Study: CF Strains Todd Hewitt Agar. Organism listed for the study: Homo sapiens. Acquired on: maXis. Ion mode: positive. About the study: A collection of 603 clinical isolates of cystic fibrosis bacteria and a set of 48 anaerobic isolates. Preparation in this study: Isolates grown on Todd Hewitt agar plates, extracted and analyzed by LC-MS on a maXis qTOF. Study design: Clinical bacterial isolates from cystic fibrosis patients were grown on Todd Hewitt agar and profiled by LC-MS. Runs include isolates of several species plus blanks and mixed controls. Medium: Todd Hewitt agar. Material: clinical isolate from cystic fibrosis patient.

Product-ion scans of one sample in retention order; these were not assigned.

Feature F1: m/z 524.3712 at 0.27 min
Peak m/z     RA %
-------------------------
98.073       7.5
110.084      7.4
126.072      10.2
164.940      6.7
167.140      5.1
180.925      5.4
183.172      18.3
184.999      10.3
195.135      8.3
211.171      14.4
213.148      5.7
217.144      56.5
218.145      13.8
220.092      5.7
244.194      18.2
245.197      5.0
280.992      5.4
314.208      100.0
315.213      19.0
332.198      5.6
338.094      7.1
341.255      14.1

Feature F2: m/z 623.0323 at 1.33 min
Peak m/z     RA %
-------------------------
99.995       72.1
145.960      62.8
198.002      52.3
259.095      68.6
266.085      54.6
292.925      57.0
296.108      54.6
318.065      62.8
331.003      62.8
331.952      97.7
378.066      52.3
393.977      50.0
411.991      73.3
414.293      52.3
452.981      66.3
456.504      66.3
527.060      50.0
538.919      58.1
540.014      93.0
558.004      50.0
591.256      63.9
623.031      100.0

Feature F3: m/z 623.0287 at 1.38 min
Peak m/z     RA %
-------------------------
102.059      55.8
176.066      44.2
223.968      40.3
226.974      42.6
237.057      49.6
305.929      40.3
319.100      38.8
354.161      38.8
369.104      48.0
373.967      45.7
373.998      51.2
393.968      84.5
415.130      51.9
455.764      40.3
456.005      45.0
477.994      100.0
492.971      40.3
494.145      39.5
522.069      48.0
523.883      46.5
540.001      71.3
566.258      45.0

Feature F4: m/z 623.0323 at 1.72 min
Peak m/z     RA %
-------------------------
125.036      59.3
175.034      67.1
181.089      53.8
208.964      76.9
219.110      67.1
284.139      56.0
309.932      64.8
330.946      58.2
331.964      70.3
333.943      60.4
335.948      68.1
344.997      92.3
349.970      52.8
375.908      62.6
393.967      100.0
395.972      62.6
412.034      52.8
455.996      65.9
538.218      70.3
541.027      71.4
557.730      74.7
558.021      53.8

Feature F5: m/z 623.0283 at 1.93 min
Peak m/z     RA %
-------------------------
115.035      54.3
119.009      37.9
294.932      37.9
309.043      51.7
315.153      42.3
325.094      40.5
333.953      55.2
393.965      65.5
408.121      50.0
413.981      43.1
418.959      39.7
450.028      49.1
471.210      40.5
477.991      43.1
491.908      36.2
494.013      38.8
540.010      100.0
540.082      47.4
541.025      57.7
546.179      38.8
559.011      62.1
582.303      44.8

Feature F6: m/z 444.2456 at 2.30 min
Peak m/z     RA %
-------------------------
101.076      12.4
120.089      14.7
140.041      14.7
140.069      85.1
157.098      18.2
167.081      11.0
184.105      30.8
185.092      22.4
202.118      18.6
209.094      19.4
212.095      24.2
213.090      11.7
215.138      100.0
230.088      11.9
230.111      32.1
240.886      13.7
243.885      13.7
245.091      11.2
280.128      14.0
299.944      15.6
326.174      16.1
352.010      12.8

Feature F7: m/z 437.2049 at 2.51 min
Peak m/z     RA %
-------------------------
110.069      15.6
120.085      9.3
121.120      8.4
124.042      11.4
136.076      89.0
156.082      11.2
157.127      9.0
159.197      9.7
165.057      8.6
181.099      9.9
203.103      100.0
207.112      18.5
208.059      10.6
208.117      10.6
212.145      9.9
224.105      9.4
284.071      10.4
292.992      9.3
300.068      8.9
311.112      8.7
314.071      8.9
364.130      9.0

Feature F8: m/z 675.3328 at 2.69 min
Peak m/z     RA %
-------------------------
127.083      6.9
147.080      9.5
173.127      6.6
185.091      6.3
215.142      9.6
226.164      6.4
235.145      6.3
241.127      13.9
242.128      15.7
244.127      7.8
261.137      6.6
332.149      14.8
358.195      6.4
420.695      6.7
427.959      6.6
501.234      6.5
518.257      7.3
546.287      11.3
547.300      7.2
591.744      8.1
658.304      11.9
675.332      100.0

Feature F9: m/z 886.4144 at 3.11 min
Peak m/z     RA %
-------------------------
229.153      7.7
243.134      9.3
244.127      8.0
324.157      13.0
325.173      10.5
437.237      12.4
438.242      8.0
457.221      9.0
522.214      22.1
540.230      10.6
551.282      18.5
626.308      6.7
630.318      8.6
653.307      26.3
654.313      10.4
670.340      100.0
671.341      36.2
672.351      18.0
767.357      9.0
768.355      6.7
868.398      6.9
886.416      35.2

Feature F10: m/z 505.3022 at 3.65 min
Peak m/z     RA %
-------------------------
86.098       9.4
98.058       5.8
110.080      6.3
120.085      8.2
130.051      7.8
136.076      34.4
137.082      8.7
183.150      11.6
188.071      8.9
196.110      6.5
198.125      7.9
206.079      6.0
216.034      6.8
226.161      5.8
229.154      100.0
230.157      27.8
234.134      7.0
249.161      24.4
263.110      6.4
286.140      8.1
296.164      6.3
357.157      7.5

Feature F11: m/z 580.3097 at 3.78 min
Peak m/z     RA %
-------------------------
84.083       4.6
110.071      5.9
120.080      6.0
170.098      4.9
186.120      4.5
188.065      5.5
201.123      4.5
229.163      4.2
244.128      6.6
246.185      4.1
247.109      5.5
336.186      11.7
338.181      5.7
340.114      4.4
406.195      4.7
413.184      4.0
433.241      49.1
433.296      4.1
434.247      15.1
446.681      4.8
503.203      4.0
580.310      100.0

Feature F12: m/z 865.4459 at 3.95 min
Peak m/z     RA %
-------------------------
229.154      28.4
278.149      39.0
296.161      56.4
312.231      14.9
391.233      26.7
395.228      22.9
419.229      19.1
447.225      15.2
526.260      17.4
530.295      15.4
544.279      100.0
545.282      47.4
546.280      21.0
568.236      14.5
599.323      73.8
600.325      34.2
617.329      36.8
618.330      16.1
698.385      66.2
699.389      26.5
716.399      39.3
847.487      15.4

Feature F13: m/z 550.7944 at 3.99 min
Peak m/z     RA %
-------------------------
116.073      4.4
133.062      6.6
136.076      5.6
183.150      5.0
213.086      9.3
217.132      9.6
229.156      6.5
230.114      100.0
231.115      11.7
235.144      11.2
236.144      3.4
240.172      4.3
245.129      9.6
252.137      4.9
263.138      7.3
337.224      17.0
338.227      6.6
360.189      5.4
365.218      16.4
366.220      5.3
399.203      3.4
439.194      7.3

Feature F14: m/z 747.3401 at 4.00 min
Peak m/z     RA %
-------------------------
129.102      13.2
147.113      18.3
163.943      9.9
206.109      14.5
213.119      9.2
217.133      9.8
226.155      9.1
229.154      13.7
232.060      15.6
234.080      9.1
244.166      100.0
245.119      20.5
245.169      23.7
329.116      11.8
357.111      28.6
358.113      10.9
415.306      11.8
488.282      10.7
489.284      12.2
504.181      11.6
617.134      9.6
747.339      79.0

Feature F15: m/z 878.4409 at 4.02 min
Peak m/z     RA %
-------------------------
116.073      14.9
134.051      11.9
233.129      21.8
243.111      27.3
244.090      12.8
261.123      43.4
279.137      18.9
317.080      13.0
376.187      100.0
377.191      36.2
390.181      45.9
391.158      30.7
392.181      13.4
489.270      20.0
503.263      37.1
504.245      18.3
544.269      12.1
581.244      12.4
600.311      11.5
698.385      13.6
751.312      12.8
764.368      13.3

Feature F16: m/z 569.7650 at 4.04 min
Peak m/z     RA %
-------------------------
136.075      23.2
213.160      20.0
229.156      45.0
235.143      18.8
244.136      14.3
247.109      21.4
360.184      20.2
430.181      23.0
441.213      32.9
441.712      49.2
473.275      24.4
481.780      15.7
512.748      26.0
513.750      17.5
524.196      14.7
525.256      100.0
525.758      14.9
526.264      15.9
561.250      48.2
561.760      43.8
562.770      19.6
569.763      80.4

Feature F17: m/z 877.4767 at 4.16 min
Peak m/z     RA %
-------------------------
197.118      7.0
213.197      6.6
242.140      7.5
254.123      7.3
256.133      6.6
284.104      6.7
354.224      6.9
383.199      6.8
457.186      6.1
502.750      6.7
508.216      7.8
522.286      7.0
523.336      7.5
608.984      6.1
698.396      8.3
718.427      6.1
800.081      8.1
825.761      8.2
833.446      14.2
834.454      9.2
873.515      6.6
877.478      100.0

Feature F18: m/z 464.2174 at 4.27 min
Peak m/z     RA %
-------------------------
120.085      10.7
155.026      11.2
169.096      12.7
183.110      11.5
229.100      12.5
229.162      15.1
328.105      11.0
334.160      10.7
354.225      10.9
358.141      16.4
376.671      11.8
387.758      14.1
403.084      10.9
405.186      10.5
407.676      100.0
408.179      41.3
409.170      12.2
410.168      10.5
439.192      10.7
441.722      13.3
442.205      19.2
464.217      27.0

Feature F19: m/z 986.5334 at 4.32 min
Peak m/z     RA %
-------------------------
229.150      15.0
326.199      17.6
360.195      14.8
365.217      29.5
383.223      21.8
399.199      19.4
477.575      18.3
480.285      65.4
481.295      23.1
510.334      14.1
573.316      14.3
609.344      34.6
623.341      14.1
624.362      20.0
627.403      16.7
697.181      17.8
724.404      44.5
724.462      17.4
871.486      17.8
928.423      17.0
950.429      15.2
986.534      100.0

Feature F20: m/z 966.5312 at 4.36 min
Peak m/z     RA %
-------------------------
171.152      3.7
195.153      3.1
230.110      3.1
263.140      5.1
360.191      100.0
361.193      18.4
385.207      3.3
409.204      5.7
409.938      2.7
459.260      3.5
460.258      3.1
508.274      10.5
509.281      4.4
593.800      2.8
607.341      12.4
608.350      12.8
635.019      2.9
693.406      2.7
918.393      2.9
927.418      5.8
962.509      3.5
963.505      3.6

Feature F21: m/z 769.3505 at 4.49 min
Peak m/z     RA %
-------------------------
116.074      17.6
135.001      14.4
148.079      18.1
217.142      15.4
245.126      18.1
304.101      14.4
342.189      25.8
360.190      20.8
380.276      15.6
464.229      16.1
469.184      15.6
473.275      16.1
474.291      17.4
481.729      17.6
514.003      14.9
561.120      17.9
594.669      18.9
597.173      14.6
661.183      14.6
672.294      34.5
681.866      20.3
769.354      100.0

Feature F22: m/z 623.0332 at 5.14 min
Peak m/z     RA %
-------------------------
124.080      71.4
146.097      92.2
183.142      70.1
217.131      64.9
229.058      70.1
230.112      67.5
265.145      79.2
280.927      66.3
291.161      70.1
305.013      76.6
359.238      72.7
360.192      62.3
378.978      96.1
380.986      64.9
415.127      68.8
454.700      88.3
506.293      76.6
520.336      74.0
584.330      62.3
599.034      71.4
621.050      63.6
623.026      100.0

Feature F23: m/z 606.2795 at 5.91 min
Peak m/z     RA %
-------------------------
83.084       10.2
84.089       10.7
95.083       12.9
97.102       12.7
142.135      11.5
153.123      10.0
159.021      11.9
216.985      9.8
219.210      10.6
237.225      10.9
238.986      11.7
290.998      13.6
311.256      100.0
311.350      12.7
312.260      48.6
313.264      10.9
374.213      11.3
384.473      11.9
449.108      11.5
468.013      12.3
491.114      10.6
506.230      11.5

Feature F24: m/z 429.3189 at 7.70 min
Peak m/z     RA %
-------------------------
87.075       12.7
97.993       11.4
115.043      12.0
142.969      13.8
147.118      13.6
164.918      11.2
165.161      10.7
182.118      16.2
197.135      13.8
211.145      12.5
232.103      10.3
307.117      14.4
311.291      12.9
312.094      11.6
321.246      9.8
324.333      12.9
327.090      17.9
331.221      10.1
373.222      12.7
389.244      9.6
413.269      10.3
429.318      100.0

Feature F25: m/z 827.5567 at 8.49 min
Peak m/z     RA %
-------------------------
123.123      10.2
124.116      14.5
162.910      9.1
164.919      16.1
165.924      9.6
166.108      10.9
194.970      9.8
226.146      11.6
353.266      66.6
354.280      20.9
355.282      10.0
371.037      8.8
426.033      12.5
465.347      15.2
495.267      9.1
497.279      100.0
498.286      62.5
499.287      9.8
516.291      15.2
523.475      9.5
554.289      9.6
567.059      9.3

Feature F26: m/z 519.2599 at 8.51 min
Peak m/z     RA %
-------------------------
179.120      9.4
201.034      7.8
212.925      7.7
240.236      13.3
250.087      8.7
251.043      19.6
253.107      10.0
277.218      9.9
296.213      8.0
307.111      16.8
307.159      11.9
345.288      11.4
349.115      9.4
353.267      7.8
443.385      11.4
501.803      8.0
508.012      8.5
512.673      14.6
516.357      8.7
517.311      13.6
517.366      9.2
519.257      100.0

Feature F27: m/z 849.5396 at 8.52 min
Peak m/z     RA %
-------------------------
195.000      13.1
230.157      10.6
299.270      12.4
319.214      11.6
323.098      9.3
353.258      9.1
396.953      9.1
406.211      11.4
418.259      8.9
453.289      8.1
465.361      26.7
466.359      9.5
469.210      8.5
512.021      8.3
514.994      8.5
519.261      100.0
519.361      9.3
520.262      53.4
521.261      10.6
524.234      12.2
557.151      9.7
846.625      9.1

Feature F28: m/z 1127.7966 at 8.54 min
Peak m/z     RA %
-------------------------
243.109      5.0
306.767      4.9
333.687      4.8
338.831      5.9
405.962      5.6
419.230      6.3
433.328      6.0
454.368      5.6
458.973      4.9
463.378      6.0
465.351      100.0
465.443      11.2
466.357      34.0
467.357      17.7
470.186      6.2
545.335      5.9
679.417      5.7
685.438      10.1
750.040      5.3
755.445      6.1
923.119      5.0
1038.091     5.1

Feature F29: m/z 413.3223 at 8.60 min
Peak m/z     RA %
-------------------------
93.066       12.6
97.102       13.0
136.158      11.4
147.115      9.8
153.064      11.6
157.099      9.3
164.951      10.8
174.991      11.0
184.891      12.6
216.920      12.8
260.122      12.8
290.994      9.1
305.039      4.7
338.260      6.7
342.298      9.6
353.963      5.7
356.345      9.8
380.205      7.1
411.093      5.3
411.286      4.9
413.323      100.0

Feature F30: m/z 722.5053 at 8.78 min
Peak m/z     RA %
-------------------------
146.092      9.2
184.883      9.1
198.965      13.1
199.184      10.9
213.084      8.9
240.075      9.4
242.286      8.9
407.193      12.2
422.849      9.7
439.222      9.6
551.326      11.6
552.337      9.6
579.534      12.6
607.387      13.1
663.443      23.8
663.520      9.4
664.457      11.9
685.433      100.0
685.513      13.1
685.568      12.8
719.496      9.2
720.562      9.7
